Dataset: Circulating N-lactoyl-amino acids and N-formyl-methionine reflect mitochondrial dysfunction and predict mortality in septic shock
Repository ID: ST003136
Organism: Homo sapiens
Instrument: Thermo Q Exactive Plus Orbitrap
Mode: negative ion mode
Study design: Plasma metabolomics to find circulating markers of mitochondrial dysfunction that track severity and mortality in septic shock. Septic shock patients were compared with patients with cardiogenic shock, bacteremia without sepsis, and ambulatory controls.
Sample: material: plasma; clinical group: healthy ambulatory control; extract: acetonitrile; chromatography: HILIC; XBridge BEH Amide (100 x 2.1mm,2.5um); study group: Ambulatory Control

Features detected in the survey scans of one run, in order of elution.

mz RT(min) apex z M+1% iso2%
313.025 2.81 3.6e4 - - -
207.087 2.81 3.5e4 - - -
346.124 2.83 9.2e4 - - -
377.130 2.83 4.2e4 - - -
477.215 2.83 3.4e4 - - -
143.108 2.85 6.8e5 1 10 -
436.136 2.85 4.4e5 1 21 -
87.045 2.85 4.2e5 1 7 -
125.024 2.85 8.8e4 - - -
349.243 2.85 7.3e4 - - -
196.048 2.85 5.6e4 - - -
239.080 2.85 3.4e4 - - -
288.049 2.87 3.0e5 - - -
172.022 2.87 2.5e5 - - -
440.133 2.87 8.9e4 - - -
71.050 2.87 5.7e4 - - -
157.050 2.87 4.4e4 - - -
103.957 2.87 4.2e4 - - -
230.064 2.87 4.1e4 - - -
304.023 2.87 4.0e4 - - -
300.040 2.87 3.5e4 - - -
178.072 2.87 3.5e4 - - -
321.096 2.87 2.7e4 - - -
291.059 2.89 3.9e5 1 10 -
131.071 2.89 3.9e5 1 8 -
401.073 2.89 1.3e5 1 23 -
313.041 2.89 8.7e4 - - -
310.031 2.89 7.9e4 - - -
580.132 2.89 7.1e4 - - -
178.036 2.89 6.1e4 - - -
178.068 2.89 5.9e4 - - -
90.023 2.89 5.6e4 - - -
307.033 2.89 5.2e4 - - -
125.900 2.89 5.2e4 - - -
220.017 2.89 5.0e4 - - -
119.068 2.89 4.8e4 - - -
462.115 2.89 4.6e4 - - -
211.098 2.89 4.3e4 - - -
181.059 2.89 4.3e4 - - -
289.221 2.89 3.6e4 - - -
160.007 2.89 3.5e4 - - -
110.000 2.89 3.4e4 - - -
401.058 2.89 3.3e4 - - -
318.096 2.89 3.3e4 - - -
209.978 2.89 3.0e4 - - -
166.027 2.89 3.0e4 - - -
212.981 2.89 2.8e4 - - -
178.043 2.91 4.4e5 - - -
277.976 2.91 3.0e5 - - -
128.035 2.91 1.6e5 - - -
117.059 2.91 8.9e4 - - -
87.012 2.91 7.8e4 - - -
90.048 2.91 5.8e4 - - -
89.991 2.91 4.5e4 - - -
122.025 2.91 4.3e4 - - -
649.348 2.91 4.2e4 - - -
86.982 2.91 3.6e4 - - -
352.101 2.91 3.2e4 - - -
263.029 2.93 6.3e5 1 12 -
178.040 2.93 1.6e5 - - -
178.025 2.93 9.3e4 - - -
437.050 2.93 6.9e4 - - -
139.077 2.93 5.8e4 - - -
117.098 2.93 4.5e4 - - -
157.051 2.93 4.5e4 - - -
176.762 2.93 4.0e4 - - -
127.051 2.93 3.7e4 - - -
289.052 2.93 3.6e4 - - -
483.076 2.93 3.4e4 - - -
227.055 2.93 3.1e4 - - -
155.046 2.93 3.0e4 - - -
217.089 2.93 2.9e4 - - -
439.047 2.93 2.7e4 - - -
118.059 2.96 7.6e5 - - -
362.119 2.96 1.3e5 - - -
257.992 2.96 1.0e5 - - -
186.041 2.96 7.4e4 - - -
284.089 2.96 6.2e4 - - -
199.058 2.96 5.8e4 - - -
84.029 2.96 5.0e4 - - -
417.047 2.96 4.1e4 - - -
316.086 2.96 3.1e4 - - -
151.061 2.98 5.6e5 1 6 -
111.009 2.98 1.1e5 - - -
117.052 2.98 9.3e4 - - -
395.065 2.98 8.8e4 - - -
91.040 2.98 6.3e4 - - -
261.057 2.98 5.7e4 - - -
259.989 2.98 5.4e4 - - -
122.024 2.98 4.7e4 - - -
256.000 2.98 4.4e4 - - -
278.007 2.98 3.9e4 - - -
102.010 2.98 3.8e4 - - -
104.026 2.98 3.7e4 - - -
364.053 2.98 3.7e4 - - -
94.005 2.98 3.6e4 - - -
317.969 2.98 3.5e4 - - -
423.055 2.98 3.0e4 - - -
240.026 3.00 1.9e5 1 14 -
352.016 3.00 7.6e4 - - -
322.029 3.00 5.5e4 - - -
159.103 3.00 3.7e4 - - -
339.995 3.00 3.3e4 - - -
460.148 3.00 3.0e4 - - -
99.009 3.02 1.8e5 - - -
261.075 3.02 1.0e5 - - -
133.051 3.02 8.5e4 - - -
218.043 3.02 3.8e4 - - -
260.054 3.04 4.1e5 - - -
282.036 3.04 2.2e5 - - -
262.033 3.04 2.0e5 - - -
177.041 3.04 1.8e5 - - -
147.066 3.04 1.1e5 - - -
216.033 3.04 4.7e4 - - -
382.091 3.04 4.7e4 - - -
360.109 3.04 3.9e4 - - -
364.039 3.04 3.4e4 - - -
285.049 3.04 3.1e4 - - -
318.013 3.04 3.0e4 - - -
130.041 3.04 2.9e4 - - -
188.939 3.04 2.8e4 - - -
253.218 3.04 2.8e4 - - -
134.973 3.04 2.8e4 - - -
356.099 3.06 2.5e5 - - -
406.145 3.06 6.1e4 - - -
243.039 3.06 5.0e4 - - -
305.997 3.06 4.7e4 - - -
342.057 3.06 4.1e4 - - -
461.095 3.06 3.9e4 - - -
246.981 3.06 3.6e4 - - -
94.981 3.08 6.0e5 - - -
268.059 3.08 1.0e5 - - -
216.007 3.08 7.9e4 - - -
424.188 3.08 7.8e4 - - -
135.012 3.08 5.8e4 - - -
276.028 3.08 5.2e4 - - -
298.010 3.08 5.2e4 - - -
120.057 3.08 5.1e4 - - -
392.060 3.08 4.7e4 - - -
226.049 3.08 4.2e4 - - -
95.981 3.08 3.5e4 - - -
245.130 3.10 3.2e5 - - -
262.620 3.10 3.4e4 - - -
306.058 3.12 4.2e5 - - -
91.030 3.12 2.9e5 - - -
124.002 3.12 2.5e5 - - -
435.089 3.12 1.5e5 - - -
251.984 3.12 1.0e5 - - -
295.965 3.12 1.0e5 - - -
192.990 3.12 9.2e4 - - -
297.051 3.12 6.6e4 - - -
74.962 3.12 6.5e4 - - -
253.981 3.12 2.7e4 - - -
303.083 3.14 2.3e5 - - -
119.947 3.14 1.4e5 - - -
407.281 3.14 7.3e4 - - -
213.017 3.16 4.8e5 - - -
169.834 3.16 2.3e5 - - -
215.014 3.16 1.6e5 - - -
443.075 3.16 1.1e5 - - -
399.021 3.16 1.1e5 - - -
171.832 3.16 1.0e5 - - -
425.121 3.16 7.9e4 - - -
134.047 3.16 5.5e4 - - -
156.067 3.16 3.9e4 - - -
196.843 3.16 3.8e4 - - -
288.922 3.18 7.3e5 - - -
286.925 3.18 6.6e5 - - -
210.842 3.18 3.8e5 - - -
154.881 3.18 3.0e5 - - -
222.033 3.18 3.0e5 - - -
250.949 3.18 2.3e5 - - -
290.919 3.18 2.2e5 - - -
201.027 3.18 2.1e5 - - -
581.241 3.18 2.0e5 1 38 -
281.023 3.18 1.9e5 - - -
258.992 3.18 1.7e5 - - -
269.151 3.18 1.7e5 - - -
158.021 3.18 1.6e5 - - -
252.946 3.18 1.3e5 - - -
137.892 3.18 1.3e5 - - -
158.871 3.18 1.2e5 - - -
166.860 3.18 1.2e5 - - -
493.245 3.18 1.2e5 - - -
397.024 3.18 1.1e5 - - -
339.050 3.18 9.9e4 - - -
115.015 3.18 9.8e4 - - -
529.221 3.18 9.1e4 - - -
224.030 3.18 8.9e4 - - -
476.182 3.18 8.7e4 - - -
507.223 3.18 7.5e4 - - -
136.028 3.18 7.5e4 - - -
135.971 3.18 6.9e4 - - -
291.075 3.18 6.5e4 - - -
454.982 3.18 5.7e4 - - -
264.018 3.18 5.7e4 - - -
244.059 3.18 5.6e4 - - -
70.261 3.18 5.5e4 - - -
356.140 3.18 5.5e4 - - -
132.020 3.18 5.4e4 - - -
153.869 3.18 5.4e4 - - -
307.061 3.18 5.4e4 - - -
156.878 3.18 5.2e4 - - -
222.077 3.18 5.0e4 - - -
247.046 3.18 5.0e4 - - -
400.102 3.18 4.9e4 - - -
195.088 3.18 4.5e4 - - -
188.035 3.20 7.3e5 1 12 -
110.899 3.20 4.1e5 - - -
208.845 3.20 3.8e5 - - -
98.967 3.20 3.8e5 - - -
123.902 3.20 2.6e5 - - -
167.837 3.20 2.4e5 - - -
281.020 3.20 2.0e5 - - -
92.026 3.20 1.4e5 - - -
144.046 3.20 1.4e5 - - -
293.997 3.20 1.3e5 - - -
200.057 3.20 1.3e5 - - -
282.778 3.20 1.2e5 - - -
300.068 3.20 1.2e5 - - -
168.858 3.20 1.2e5 - - -
147.030 3.20 1.1e5 - - -
160.868 3.20 1.0e5 - - -
465.250 3.20 9.8e4 - - -
228.813 3.20 9.0e4 - - -
140.035 3.20 8.2e4 - - -
245.012 3.20 7.8e4 - - -
112.896 3.20 7.2e4 - - -
495.296 3.20 7.2e4 - - -
125.899 3.20 6.3e4 - - -
617.218 3.20 5.8e4 - - -
198.071 3.20 5.6e4 - - -
227.104 3.20 5.6e4 - - -
182.046 3.20 5.4e4 - - -
162.866 3.20 5.0e4 - - -
138.890 3.20 5.0e4 - - -
108.902 3.22 6.6e5 - - -
280.037 3.22 5.5e5 - - -
197.032 3.22 5.0e5 - - -
85.030 3.22 4.9e5 - - -
294.994 3.22 4.8e5 - - -
315.042 3.22 4.5e5 - - -
266.804 3.22 4.4e5 - - -
270.798 3.22 4.1e5 - - -
135.895 3.22 4.1e5 - - -
173.005 3.22 3.8e5 - - -
245.026 3.22 3.5e5 - - -
110.025 3.22 2.7e5 - - -
343.995 3.22 2.4e5 - - -
284.775 3.22 2.4e5 - - -
212.839 3.22 2.3e5 - - -
221.030 3.22 2.0e5 - - -
328.757 3.22 1.8e5 - - -
145.014 3.22 1.7e5 - - -
226.816 3.22 1.5e5 - - -
152.035 3.22 1.3e5 - - -
112.055 3.22 1.2e5 - - -
324.762 3.22 1.1e5 - - -
247.022 3.22 1.1e5 - - -
194.906 3.22 1.0e5 - - -
342.734 3.22 1.0e5 - - -
208.061 3.22 1.0e5 - - -
115.004 3.22 1.0e5 - - -
386.715 3.22 8.9e4 - - -
288.770 3.22 8.8e4 - - -
149.046 3.22 8.7e4 - - -
442.142 3.22 8.4e4 - - -
330.754 3.22 8.2e4 - - -
214.837 3.22 7.7e4 - - -
265.070 3.22 7.3e4 - - -
342.078 3.22 7.1e4 - - -
300.749 3.22 7.0e4 - - -
257.151 3.22 7.0e4 - - -
175.025 3.22 6.8e4 - - -
110.036 3.22 6.8e4 - - -
344.731 3.22 6.8e4 - - -
236.057 3.22 6.6e4 - - -
313.120 3.22 6.5e4 - - -
246.992 3.22 5.5e4 - - -
202.072 3.22 5.3e4 - - -
159.939 3.22 5.3e4 - - -
346.728 3.22 5.3e4 - - -
400.692 3.22 5.0e4 - - -
220.028 3.22 5.0e4 - - -
221.053 3.22 4.8e4 - - -
192.088 3.22 4.5e4 - - -
388.713 3.22 4.2e4 - - -
367.103 3.22 4.1e4 - - -
112.015 3.22 4.0e4 - - -
509.276 3.22 3.1e4 - - -
199.805 3.24 7.0e5 - - -
268.801 3.24 6.3e5 - - -
177.023 3.24 4.6e5 - - -
261.008 3.24 3.2e5 - - -
271.083 3.24 2.4e5 - - -
148.040 3.24 2.1e5 - - -
383.013 3.24 1.9e5 - - -
257.078 3.24 1.8e5 - - -
261.088 3.24 1.6e5 - - -
272.796 3.24 1.4e5 - - -
255.823 3.24 1.4e5 - - -
257.819 3.24 1.4e5 - - -
179.353 3.24 1.4e5 - - -
176.762 3.24 1.2e5 - - -
275.036 3.24 1.1e5 - - -
224.819 3.24 9.9e4 - - -
398.104 3.24 9.8e4 - - -
188.093 3.24 9.5e4 - - -
159.845 3.24 9.4e4 - - -
201.802 3.24 9.1e4 - - -
278.880 3.24 8.4e4 - - -
484.283 3.24 8.2e4 - - -
281.598 3.24 8.0e4 - - -
221.035 3.24 7.6e4 - - -
433.236 3.24 7.3e4 - - -
276.515 3.24 6.9e4 - - -
262.060 3.24 6.7e4 - - -
273.057 3.24 6.3e4 - - -
263.084 3.24 6.3e4 - - -
373.102 3.24 6.3e4 - - -
186.077 3.24 6.0e4 - - -
128.999 3.24 6.0e4 - - -
167.021 3.24 5.8e4 - - -
239.040 3.24 5.7e4 - - -
273.007 3.24 5.6e4 - - -
291.084 3.24 5.4e4 - - -
442.677 3.24 5.4e4 - - -
303.049 3.24 5.0e4 - - -
340.737 3.24 4.8e4 - - -
257.043 3.24 4.6e4 - - -
302.747 3.24 4.6e4 - - -
211.061 3.24 4.5e4 - - -
127.897 3.24 4.3e4 - - -
185.045 3.24 4.1e4 - - -
108.020 3.24 3.3e4 - - -
179.048 3.26 7.1e5 - - -
160.842 3.26 6.7e5 - - -
162.839 3.26 6.1e5 - - -
193.062 3.26 3.0e5 1 11 -
219.037 3.26 2.8e5 - - -
77.040 3.26 2.8e5 - - -
158.939 3.26 2.2e5 - - -
132.900 3.26 2.0e5 - - -
286.772 3.26 1.8e5 - - -
168.832 3.26 1.6e5 - - -
326.759 3.26 1.6e5 - - -
132.045 3.26 1.4e5 - - -
365.088 3.26 1.3e5 - - -
193.024 3.26 9.4e4 - - -
173.057 3.26 9.3e4 - - -
488.193 3.26 8.6e4 - - -
385.010 3.26 8.1e4 - - -
384.718 3.26 8.0e4 - - -
267.109 3.26 7.8e4 - - -
275.982 3.26 7.2e4 - - -
444.674 3.26 6.2e4 - - -
277.033 3.26 6.0e4 - - -
160.041 3.26 6.0e4 - - -
402.690 3.26 5.8e4 - - -
82.030 3.26 5.6e4 - - -
156.043 3.26 4.9e4 - - -
122.036 3.26 4.8e4 - - -
346.118 3.26 4.2e4 - - -
135.020 3.26 4.2e4 - - -
333.916 3.26 4.0e4 - - -
167.108 3.26 3.9e4 - - -
119.050 3.26 3.2e4 - - -
164.840 3.28 7.4e5 - - -
220.971 3.28 4.0e5 - - -
166.835 3.28 3.2e5 - - -
210.932 3.28 3.1e5 - - -
265.061 3.28 3.1e5 - - -
195.103 3.28 2.8e5 - - -
161.009 3.28 2.2e5 - - -
190.054 3.28 1.9e5 - - -
255.135 3.28 1.9e5 - - -
371.105 3.28 1.6e5 - - -
222.968 3.28 1.6e5 - - -
245.061 3.28 1.5e5 - - -
149.025 3.28 1.5e5 - - -
178.024 3.28 1.4e5 - - -
182.032 3.28 1.2e5 - - -
271.041 3.28 1.0e5 - - -
209.934 3.28 1.0e5 - - -
301.052 3.28 9.2e4 - - -
329.153 3.28 9.1e4 - - -
303.109 3.28 9.1e4 - - -
184.005 3.28 8.4e4 - - -
297.064 3.28 8.3e4 - - -
200.987 3.28 7.8e4 - - -
219.024 3.28 6.3e4 - - -
186.002 3.28 6.3e4 - - -
199.007 3.28 6.1e4 - - -
302.065 3.28 5.5e4 - - -
838.672 3.28 5.3e4 - - -
279.087 3.28 4.9e4 - - -
151.113 3.28 4.6e4 - - -
295.808 3.28 4.3e4 - - -
163.839 3.28 4.0e4 - - -
462.990 3.28 3.9e4 - - -
